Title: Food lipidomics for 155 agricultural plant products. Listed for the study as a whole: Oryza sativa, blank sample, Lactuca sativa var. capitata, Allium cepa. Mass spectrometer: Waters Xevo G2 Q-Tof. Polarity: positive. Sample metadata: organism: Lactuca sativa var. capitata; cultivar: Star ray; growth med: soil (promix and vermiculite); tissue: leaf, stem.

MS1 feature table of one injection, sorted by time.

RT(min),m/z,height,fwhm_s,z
9.01,850.589,4.6e2,2,-
9.01,890.557,3.5e2,3,-
9.02,734.669,6.1e2,5,-
9.02,795.700,6.0e2,4,1
9.02,904.832,3.5e2,3,-
9.02,838.772,3.2e2,2,-
9.02,171.146,3.2e2,2,-
9.02,392.285,5.0e2,3,-
9.02,735.692,3.1e2,4,-
9.03,715.508,6.6e2,1,1
9.03,463.431,5.2e2,4,-
9.03,873.584,3.8e2,4,-
9.03,694.639,1.2e3,2,-
9.03,563.545,4.4e2,2,-
9.03,782.544,4.2e2,3,-
9.03,690.722,3.1e2,2,-
9.04,398.386,1.2e3,6,-
9.04,758.575,9.4e2,2,-
9.04,395.364,8.0e2,1,-
9.04,881.580,7.4e2,2,-
9.04,1024.887,4.2e2,2,-
9.04,834.770,3.2e2,5,-
9.04,756.558,3.2e2,2,-
9.04,733.660,4.1e2,2,-
9.04,207.163,3.9e2,2,-
9.04,575.494,3.7e2,2,-
9.05,893.516,5.4e2,2,-
9.05,783.507,4.4e2,2,-
9.05,353.318,3.8e2,2,-
9.05,339.307,3.4e2,2,-
9.05,673.488,3.3e2,2,-
9.05,966.848,4.6e2,4,-
9.05,537.441,7.7e2,5,-
9.05,995.864,5.7e2,3,-
9.05,664.688,4.6e2,2,-
9.05,711.469,4.0e2,2,-
9.05,697.581,3.9e2,2,-
9.05,1021.893,3.4e2,2,-
9.06,706.654,4.2e2,6,-
9.06,902.809,3.8e2,1,-
9.06,712.459,3.8e2,2,-
9.06,994.841,3.3e2,2,-
9.06,872.561,9.2e2,2,-
9.06,1023.903,7.3e2,5,-
9.06,167.032,7.0e2,3,-
9.06,758.558,6.3e2,3,-
9.07,831.783,8.4e2,1,-
9.07,279.158,7.2e2,1,-
9.07,563.519,4.5e2,2,-
9.07,139.121,3.2e2,4,-
9.07,1022.886,9.4e2,5,-
9.07,171.151,4.5e2,4,-
9.07,688.487,4.3e2,3,-
9.07,695.460,4.2e2,7,-
9.07,692.519,3.1e2,4,-
9.08,190.962,5.7e2,2,-
9.08,712.478,5.0e2,1,-
9.08,894.549,4.8e2,7,-
9.09,781.540,3.5e2,3,-
9.09,832.797,3.3e2,2,-
9.09,190.959,1.4e3,5,-
9.09,536.437,1.3e3,15,-
9.09,715.529,6.2e2,2,-
9.10,871.564,1.4e3,3,-
9.10,647.659,6.7e2,3,-
9.10,664.697,4.0e2,3,-
9.10,392.291,3.9e2,3,-
9.10,895.540,3.8e2,2,-
9.11,695.449,6.4e2,2,-
9.11,691.510,4.4e2,3,-
9.11,170.131,1.0e3,13,-
9.11,893.531,5.1e2,3,-
9.11,872.576,7.7e2,5,-
9.11,902.813,5.1e2,1,-
9.11,712.517,4.3e2,3,-
9.12,995.876,4.8e2,2,-
9.12,928.835,1.4e3,3,1
9.12,714.494,1.3e3,3,-
9.12,695.477,4.0e2,1,-
9.13,690.523,7.7e2,5,-
9.13,954.856,4.3e2,4,-
9.13,871.826,3.6e2,3,-
9.13,171.147,3.6e2,2,-
9.13,425.804,3.1e2,4,-
9.13,870.798,6.7e2,2,-
9.13,537.439,5.1e2,2,-
9.13,831.785,4.3e2,1,-
9.13,782.568,3.9e2,2,-
9.14,855.790,6.4e2,1,-
9.14,748.625,4.7e2,3,-
9.14,199.171,3.5e2,1,-
9.14,427.375,3.3e2,3,-
9.14,981.891,3.0e2,2,-
9.14,643.649,3.0e2,1,-
9.14,870.814,1.1e3,3,-
9.14,955.869,5.3e2,3,-
9.14,1095.974,3.7e2,1,-
9.15,893.549,6.6e2,2,-
9.15,780.547,3.6e2,5,-
9.15,856.817,7.2e2,3,-
9.15,842.776,7.1e2,3,-
9.15,850.741,5.7e2,3,-
9.15,688.490,4.7e2,4,-
9.15,129.106,4.3e2,1,-
9.16,869.804,1.0e3,3,-
9.16,696.460,4.4e2,1,-
9.16,1020.896,1.4e3,8,-
9.16,854.802,1.3e3,6,-
9.16,830.698,7.6e2,2,-
9.16,680.631,6.9e2,1,-
9.16,758.552,4.2e2,2,-
9.16,791.777,4.2e2,2,-
9.17,1019.884,1.2e3,5,-
9.17,981.863,5.2e2,4,-
9.17,878.530,3.5e2,2,-
9.17,908.512,3.5e2,2,-
9.17,188.960,8.2e2,7,-
9.17,1069.739,6.2e2,4,-
9.17,829.698,4.5e2,3,-
9.18,714.503,1.4e3,14,-
9.18,139.125,6.9e2,3,-
9.18,1021.908,5.9e2,7,-
9.18,691.502,5.0e2,6,-
9.18,758.583,4.7e2,15,-
9.18,748.589,4.3e2,2,-
9.18,167.034,3.6e2,6,-
9.18,834.739,3.5e2,9,-
9.18,537.428,9.3e2,1,-
9.18,1068.751,4.6e2,4,-
9.18,907.539,3.2e2,5,-
9.19,850.751,8.5e2,5,-
9.19,918.793,3.8e2,5,-
9.19,780.530,3.6e2,4,-
9.20,1022.873,5.4e2,7,-
9.20,715.512,5.0e2,5,-
9.20,1108.936,3.5e2,3,-
9.20,1048.882,3.2e2,10,-
9.21,694.664,4.6e2,3,-
9.21,697.480,4.0e2,6,-
9.21,1063.890,3.6e2,8,-
9.22,1083.715,1.4e3,8,1
9.22,681.642,4.2e2,3,-
9.23,748.614,1.0e3,6,-
9.23,997.804,8.3e2,5,-
9.23,722.751,4.9e2,2,-
9.23,784.551,4.5e2,5,-
9.23,782.574,4.1e2,2,-
9.23,738.759,4.0e2,6,-
9.24,694.629,3.3e2,4,-
9.24,853.813,3.0e2,3,-
9.25,170.128,7.9e2,4,-
9.25,1062.887,4.5e2,3,-
9.25,1019.867,4.4e2,4,-
9.25,876.780,4.3e2,8,-
9.25,1050.954,3.0e2,6,-
9.25,690.487,7.8e2,7,-
9.25,695.645,3.3e2,6,-
9.25,870.680,3.1e2,8,-
9.25,877.799,3.0e2,7,-
9.26,1081.713,7.6e2,8,-
9.26,893.540,6.6e2,11,1
9.26,1082.732,5.3e2,5,-
9.26,729.741,4.5e2,4,-
9.26,981.844,4.0e2,4,-
9.26,690.530,3.5e2,8,-
9.26,782.564,3.3e2,7,-
9.28,1021.878,7.5e2,3,-
9.28,955.847,6.9e2,5,-
9.28,981.883,4.8e2,8,-
9.28,713.480,4.5e2,7,-
9.28,1108.926,4.0e2,5,1
9.29,638.674,1.5e3,6,1
9.29,706.656,4.8e2,5,1
9.29,695.469,4.8e2,8,-
9.29,710.468,4.1e2,5,-
9.29,889.769,3.7e2,8,-
9.31,890.786,7.7e2,6,-
9.31,784.572,6.2e2,6,-
9.31,682.635,3.4e2,5,-
9.31,151.123,3.1e2,3,-
9.32,716.520,7.5e2,6,-
9.32,691.509,6.3e2,6,1
9.32,183.148,4.2e2,9,-
9.34,719.463,6.1e2,5,-
9.34,853.702,4.8e2,6,-
9.35,688.493,5.2e2,7,-
9.35,575.511,4.2e2,10,-
9.35,859.815,3.9e2,3,-
9.35,712.493,9.6e2,9,-
9.35,758.549,4.2e2,3,-
9.35,780.784,3.9e2,2,-
9.36,778.756,7.0e2,7,-
9.36,893.551,6.1e2,1,-
9.36,872.599,3.8e2,3,-
9.36,1019.877,3.6e2,1,-
9.36,546.510,9.4e2,3,-
9.37,545.506,1.4e3,3,-
9.37,715.502,5.7e2,10,-
9.37,696.659,4.8e2,1,-
9.37,392.288,4.4e2,5,-
9.37,909.634,4.2e2,1,-
9.37,207.161,3.1e2,5,-
9.37,881.824,3.0e2,5,-
9.37,888.787,6.7e2,1,-
9.37,780.565,5.7e2,3,-
9.37,846.792,3.5e2,3,-
9.37,804.781,3.2e2,3,-
9.38,190.959,7.0e2,11,-
9.38,758.568,6.5e2,4,-
9.38,894.528,6.0e2,1,-
9.38,425.788,5.6e2,4,-
9.38,279.159,5.3e2,5,-
9.38,708.667,3.1e2,2,-
9.38,1360.262,1.0e3,2,-
9.38,149.932,9.4e2,7,-
9.38,188.961,7.5e2,5,-
9.38,1035.879,4.1e2,3,-
9.39,820.795,7.7e2,2,-
9.39,1359.264,6.6e2,4,-
9.39,905.847,6.6e2,2,-
9.39,171.150,4.5e2,2,-
9.39,842.791,3.7e2,2,-
9.39,861.838,3.5e2,3,-
9.39,683.661,3.2e2,2,-
9.40,871.575,1.4e3,17,-
9.40,536.423,5.0e2,2,-
9.40,695.467,4.8e2,7,-
9.40,991.932,4.6e2,5,-
9.40,995.884,4.6e2,2,-
9.40,697.490,3.6e2,4,-
9.40,1330.235,3.4e2,3,-
9.40,907.650,3.4e2,4,-
9.40,139.126,4.0e2,3,-
9.40,713.467,3.4e2,2,-
9.40,735.682,7.2e2,3,-
9.40,688.485,3.5e2,3,-
9.40,1372.267,3.4e2,3,-
9.40,431.362,3.3e2,2,-
9.41,712.499,1.0e3,2,-
9.41,904.837,8.7e2,5,-
9.41,696.654,6.3e2,3,-
9.41,1361.275,3.2e2,3,-
9.41,167.035,4.5e2,3,-
9.42,147.930,1.3e3,2,-
9.42,410.390,1.2e3,10,1
9.42,169.135,8.7e2,16,-
9.42,838.831,8.6e2,2,1
9.42,714.518,8.3e2,2,-
9.42,682.647,4.8e2,3,-
9.42,699.610,3.1e2,2,1
9.42,696.668,7.1e2,5,-
9.42,860.805,5.2e2,5,-
9.42,737.689,3.4e2,3,-
9.43,398.387,1.2e3,6,-
9.43,188.959,9.2e2,2,-
9.43,691.511,6.9e2,2,-
9.43,894.549,5.6e2,2,-
9.43,758.556,4.3e2,2,-
9.43,1006.878,7.7e2,2,-
9.43,546.505,7.2e2,4,-
9.43,991.950,4.8e2,5,-
9.43,784.556,4.2e2,5,-
9.43,1348.265,3.8e2,2,-
9.43,1359.239,3.2e2,3,-
9.43,872.540,3.1e2,2,-
9.44,838.813,1.1e3,4,-
9.44,1007.904,6.8e2,3,-
9.44,715.519,5.6e2,5,-
9.44,930.844,3.9e2,4,-
9.44,125.108,3.1e2,3,-
9.44,872.580,9.3e2,7,-
9.44,645.653,6.4e2,2,-
9.44,871.566,1.2e3,2,-
9.44,149.931,8.1e2,3,-
9.44,1371.253,3.9e2,2,-
9.45,170.128,9.3e2,5,1
9.45,546.514,7.8e2,2,-
9.45,1373.269,4.5e2,2,-
9.45,722.688,3.0e2,3,-
9.45,147.930,1.4e3,2,-
9.45,392.289,6.8e2,3,-
9.45,893.547,5.5e2,3,-
9.45,784.571,4.8e2,2,-
9.46,993.845,6.5e2,3,-
9.46,575.510,4.2e2,4,-
9.46,780.557,3.6e2,2,-
9.46,338.335,3.2e2,2,-
9.47,756.545,6.8e2,1,-
9.47,171.147,6.4e2,2,-
9.47,839.813,5.3e2,3,-
9.47,873.575,4.4e2,3,-
9.47,170.131,1.1e3,7,-
9.47,713.485,4.9e2,3,-
9.47,758.581,4.8e2,4,-
9.47,715.500,4.3e2,3,-
9.47,871.813,4.0e2,7,-
9.47,759.568,3.5e2,3,-
9.47,907.499,3.1e2,2,-
9.48,713.505,8.0e2,2,-
9.48,820.794,6.6e2,1,-
9.48,338.347,3.3e2,6,-
9.48,893.533,9.6e2,3,-
9.48,1006.891,8.0e2,6,-
9.48,599.499,5.7e2,1,-
9.48,139.120,5.6e2,3,-
9.48,782.582,5.2e2,3,-
9.48,872.812,4.3e2,4,-
9.48,907.666,3.7e2,5,-
9.49,397.385,1.2e3,2,-
9.49,547.523,4.4e2,2,-
9.49,992.850,8.2e2,2,-
9.49,715.512,4.3e2,3,-
9.49,872.552,4.1e2,3,-
9.49,710.481,3.6e2,2,-
9.49,993.824,3.4e2,3,1
9.50,832.809,7.7e2,3,-
9.50,663.670,7.4e2,2,-
9.50,820.778,5.3e2,3,-
9.50,691.509,4.5e2,2,-
9.50,398.373,3.2e2,2,-
9.50,562.537,8.4e2,3,-
9.50,907.627,6.9e2,4,-
9.50,893.548,6.8e2,4,1
9.50,573.482,5.8e2,1,-
9.50,873.828,3.9e2,3,-
9.50,171.151,3.7e2,4,-
9.50,327.314,3.6e2,2,-
9.51,909.645,8.6e2,6,-
9.51,409.388,7.4e2,3,-
9.51,908.646,6.3e2,3,-
9.51,823.720,4.5e2,1,-
9.51,151.124,3.4e2,3,-
9.51,889.820,6.2e2,1,-
9.52,910.660,6.9e2,4,-
9.52,846.806,4.1e2,6,-
9.52,888.809,3.7e2,2,-
9.52,872.845,3.6e2,3,-
9.52,155.118,3.4e2,1,-
9.52,327.303,3.3e2,3,-
9.53,149.932,9.8e2,7,-
9.53,756.539,4.4e2,2,-
9.53,691.519,3.7e2,2,-
9.53,536.439,8.9e2,3,-
9.53,968.877,3.4e2,2,-
9.54,713.491,5.2e2,3,-
9.54,824.734,4.0e2,4,-
9.54,783.590,3.8e2,1,-
9.54,167.039,3.6e2,4,-
9.54,279.166,3.5e2,3,-
9.54,169.137,5.5e2,4,-
9.54,695.452,4.5e2,2,-
9.55,391.284,1.5e3,19,1
9.55,429.378,3.8e2,1,-
9.55,909.661,8.6e2,5,-
9.55,463.428,3.2e2,2,-
9.55,688.488,6.5e2,4,-
9.55,820.814,4.1e2,3,-
9.56,190.959,1.1e3,8,-
9.56,149.024,8.3e2,5,-
9.56,758.564,5.8e2,6,-
9.57,860.805,1.2e3,2,-
9.57,719.456,3.0e2,2,-
9.57,957.862,7.5e2,2,-
9.57,537.438,4.8e2,3,-
9.58,714.500,1.2e3,3,-
9.58,129.101,5.2e2,3,-
9.58,1006.890,5.0e2,2,-
9.58,892.533,4.8e2,2,-
9.58,910.626,3.6e2,3,-
9.58,982.882,8.3e2,3,-
9.58,147.931,7.6e2,6,-
9.58,894.529,3.9e2,3,-
9.58,782.550,3.7e2,3,-
9.58,199.173,3.1e2,1,-
9.58,695.462,4.8e2,3,-
9.58,782.569,4.2e2,7,-
9.59,930.840,3.2e2,4,1
9.59,859.841,3.3e2,3,-
9.59,759.568,3.3e2,4,-
9.60,149.930,8.9e2,2,-
9.60,536.443,7.5e2,3,-
9.60,188.959,1.2e3,6,-
9.60,982.863,1.0e3,2,-
9.60,713.485,6.7e2,2,-
9.60,716.522,5.3e2,4,-
9.60,983.891,5.0e2,1,-
9.60,409.379,4.4e2,6,-
9.60,729.994,3.0e2,1,-
9.60,859.825,3.0e2,2,-
9.61,712.480,8.7e2,3,-
9.61,171.147,3.8e2,5,-
9.61,819.770,3.8e2,2,-
9.61,1006.897,1.2e3,3,-
9.61,956.874,8.3e2,5,-
9.61,907.519,5.1e2,1,-
9.61,1048.920,3.7e2,1,-
9.61,553.434,3.0e2,4,-
9.62,690.495,8.0e2,2,-
9.62,1008.905,5.3e2,4,-
9.62,139.119,3.7e2,4,-
